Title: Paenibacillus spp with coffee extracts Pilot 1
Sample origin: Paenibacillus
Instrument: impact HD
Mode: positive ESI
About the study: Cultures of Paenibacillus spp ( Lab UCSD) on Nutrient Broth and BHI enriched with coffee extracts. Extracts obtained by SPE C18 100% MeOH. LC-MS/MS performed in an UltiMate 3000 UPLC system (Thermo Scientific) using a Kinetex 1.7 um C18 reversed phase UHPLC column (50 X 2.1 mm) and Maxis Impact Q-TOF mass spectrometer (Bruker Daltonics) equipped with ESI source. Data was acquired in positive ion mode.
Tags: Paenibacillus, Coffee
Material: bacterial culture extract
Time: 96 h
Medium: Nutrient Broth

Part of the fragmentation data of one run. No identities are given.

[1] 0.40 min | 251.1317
over 30%: [195.0889, 167.0909]
5 to 30%: [110.0362, 125.0383, 98.0229, 178.1080, 194.1047]
up to 5%: [196.0921, 70.0222, 120.0472, 251.1317, 122.0629, 154.0451, 166.0340, 93.0064, 83.0202, 168.0937, 166.1068, 82.0123, 95.0229, 223.1345, 86.0570, 111.0389, 234.1034, 193.0737, 97.0389, 126.0411]

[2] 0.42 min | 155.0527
over 30%: [155.0527, 70.0224, 82.0251, 127.0542]
5 to 30%: [98.0222, 85.0009, 99.0542, 153.0358, 83.0311, 110.0260, 78.9802, 114.0082]
up to 5%: [84.0399, 71.0269, 100.0395, 72.8942, 81.0045, 86.0031, 109.0412, 125.0386, 132.9257, 128.0581, 83.0092, 68.0057, 130.0347, 90.9078, 150.9411]

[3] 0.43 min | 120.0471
over 30%: [103.0174, 91.0154, 76.9977]
5 to 30%: [118.0320, 105.0089, 102.0092, 95.0107, 120.0468, 104.0198, 80.9932]
up to 5%: [64.9938, 93.0235, 75.9792, 77.9992, 106.0092]

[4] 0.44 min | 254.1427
over 30%: [195.0889, 167.0909]
5 to 30%: [125.0381, 98.0229, 197.1045, 169.1068, 196.0924, 254.1425, 152.0782]
up to 5%: [194.1048, 70.0222, 110.0361, 122.0629, 124.0792, 154.0449, 168.0939, 127.0540, 166.1063, 99.0546, 126.0414, 82.0250, 198.1075, 111.0389, 112.0522, 99.0279, 120.0470]

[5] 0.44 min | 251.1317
over 30%: [195.0889, 110.0360, 167.0910]
5 to 30%: [125.0380, 178.1082, 98.0227, 251.1317, 194.1046, 120.0470, 70.0223]
up to 5%: [196.0921, 122.0634, 93.0068, 82.0121, 83.0204, 84.0410, 166.0338, 154.0447, 223.1336, 95.0227, 72.0385, 86.0567, 111.0393, 166.1070, 234.1041, 129.0694, 168.0937, 81.0043, 136.0446, 179.1111, 190.1097, 193.0737]

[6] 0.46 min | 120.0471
over 30%: [103.0176, 91.0161, 76.9977]
5 to 30%: [105.0088, 120.0480, 95.0112, 102.0103, 118.0310, 104.0204, 78.0022, 117.0215, 64.9936, 93.0309]
up to 5%: [80.9930, 92.0203]

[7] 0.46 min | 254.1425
over 30%: [195.0890, 167.0910]
5 to 30%: [125.0383, 197.1046, 98.0229, 169.1067, 196.0917, 254.1422, 110.0361, 194.1046, 152.0785, 70.0222]
up to 5%: [122.0629, 124.0796, 154.0446, 120.0469, 168.0939, 127.0546, 84.0414, 99.0549, 82.0245, 166.1065, 111.0394, 126.0415, 198.1080, 97.0384, 112.0515, 193.0722, 98.9387, 170.1102, 99.0284, 86.0577]

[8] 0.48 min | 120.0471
over 30%: [103.0179, 91.0157, 76.9971]
5 to 30%: [120.0467, 92.0190, 95.0117, 104.0213, 118.0309, 105.0097, 102.0096, 80.9922]
up to 5%: [78.0012, 80.0066, 64.9929, 93.0316]

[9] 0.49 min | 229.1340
over 30%: [70.0223, 86.0568]
5 to 30%: [84.0409, 110.0363, 120.0469, 69.0263, 181.0717, 129.0701, 169.0709, 175.0930]
up to 5%: [130.0542, 156.0487, 125.0369, 84.0044, 183.0877, 183.1241, 71.0258, 98.0224, 141.0711, 86.0207, 112.0520, 95.0233, 72.0371, 103.0188, 158.0631, 229.1357, 116.0359, 87.0607, 93.0060, 111.0381, 153.0736, 68.0058, 127.0536, 138.0617, 136.0457, 91.0155]

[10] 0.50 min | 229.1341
over 30%: [70.0222, 86.0571]
5 to 30%: [110.0360, 84.0408, 84.0047, 69.0275, 125.0384]
up to 5%: [120.0465, 72.0378, 129.0694, 181.0726, 130.0542, 156.0484, 169.0720, 229.1342, 71.0254, 112.0514, 98.0223, 183.0869, 116.0360, 175.0925, 95.0228, 147.0826, 115.0523, 155.0531, 158.0641, 140.0520, 141.0734, 130.0328, 132.0700, 93.0062, 113.0715, 99.0537, 183.1233, 103.0181, 109.0394]

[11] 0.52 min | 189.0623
over 30%: [86.0569, 84.0415, 120.0469, 86.0202, 118.0313, 143.0428, 103.0172, 115.0196, 91.0154]
5 to 30%: [142.0346, 146.0299, 110.0356, 70.0226, 141.0339, 68.0058, 119.0342, 84.9996, 144.0486, 117.0243, 121.0495, 170.0323, 116.0208, 132.0699, 130.0628, 130.0325, 147.0362, 93.0056, 145.0504, 81.0032, 122.0374, 95.0221, 83.0188, 109.0390]
up to 5%: [104.0230, 137.0389, 112.0511]

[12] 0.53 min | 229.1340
over 30%: [70.0223, 86.0569]
5 to 30%: [110.0360, 84.0408, 181.0712, 72.0386, 120.0472, 69.0268, 141.0712, 130.0549, 84.0048, 125.0377]
up to 5%: [113.0726, 71.0257, 129.0702, 229.1324, 103.0178, 169.0734, 156.0496, 112.0518, 175.0918, 147.0827, 68.0066, 130.0326, 183.1246, 95.0229, 136.0455, 116.0358, 98.0227, 142.0762, 183.0880, 211.0884, 87.0601, 91.0169, 83.0201, 158.0615]
